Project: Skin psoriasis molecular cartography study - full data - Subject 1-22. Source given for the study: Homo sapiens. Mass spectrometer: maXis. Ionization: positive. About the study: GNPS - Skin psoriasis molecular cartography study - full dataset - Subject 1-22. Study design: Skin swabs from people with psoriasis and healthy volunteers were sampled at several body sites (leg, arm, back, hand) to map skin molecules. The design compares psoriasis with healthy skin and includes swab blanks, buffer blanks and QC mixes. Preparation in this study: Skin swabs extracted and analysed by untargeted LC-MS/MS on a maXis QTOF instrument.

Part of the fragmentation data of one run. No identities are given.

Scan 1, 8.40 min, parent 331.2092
mz,intensity
77.0059,3
97.0980,3
105.0363,2
117.0727,3
149.0593,26
150.0632,3
161.0242,2
313.2992,5
329.1952,3
331.2069,100

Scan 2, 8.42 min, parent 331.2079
mz,intensity
132.9876,2
149.0582,27
150.0602,4
158.1071,4
195.1193,3
213.1079,2
311.2847,2
329.1599,3
329.1893,6
331.2095,100

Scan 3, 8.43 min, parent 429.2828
mz,intensity
137.1022,4
181.0863,3
233.0806,3
297.1238,3
312.8822,3
387.2399,4
413.3185,3
427.3377,9
427.3861,3
429.2811,100

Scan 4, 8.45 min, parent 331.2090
mz,intensity
105.0435,2
125.0983,2
147.0863,3
149.0595,15
150.0649,3
205.0784,2
240.2565,2
313.2873,4
329.1959,8
331.2074,100

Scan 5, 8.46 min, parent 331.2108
mz,intensity
95.0154,2
107.9657,2
117.0813,3
149.0591,22
149.1004,2
150.0614,3
151.9164,2
213.1175,2
313.2924,9
331.2090,100

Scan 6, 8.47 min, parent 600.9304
mz,intensity
99.0810,19
115.0731,17
117.0904,63
157.1214,100
175.1327,41
206.1383,15
215.1630,27
233.1783,45
235.1591,21
600.9348,36

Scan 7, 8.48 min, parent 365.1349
mz,intensity
90.9744,4
131.0869,3
157.1207,15
158.9625,10
175.1361,3
227.1844,4
243.1017,4
349.2520,5
363.2112,5
365.1384,100

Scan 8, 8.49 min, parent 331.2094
mz,intensity
96.0172,2
99.1222,3
109.0690,3
149.0590,22
295.1895,3
313.2950,6
314.2894,3
329.1879,5
329.2426,4
331.2081,100

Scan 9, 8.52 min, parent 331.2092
mz,intensity
105.0347,4
109.0694,3
117.0690,3
149.0608,20
162.0637,3
240.2633,4
269.8689,4
329.1525,3
329.1907,10
331.2084,100

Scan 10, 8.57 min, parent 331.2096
mz,intensity
93.0365,3
105.0317,2
149.0607,18
151.0999,3
217.0818,3
255.1655,2
297.1707,2
329.2033,4
329.2419,3
331.2102,100

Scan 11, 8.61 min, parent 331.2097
mz,intensity
88.0256,3
145.1081,3
147.0857,7
149.0591,36
188.0298,3
313.2910,6
329.1486,4
329.1890,6
329.2300,3
331.2083,100

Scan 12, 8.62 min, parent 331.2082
mz,intensity
105.0336,6
113.0311,3
147.0818,3
149.0588,17
237.1101,3
313.2962,3
314.3235,4
329.1963,10
329.3036,3
331.2087,100

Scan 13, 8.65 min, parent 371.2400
mz,intensity
141.0864,3
216.9245,4
219.0623,4
249.0486,3
256.1227,2
259.9290,2
279.8479,2
313.1874,3
369.3039,5
371.2391,100
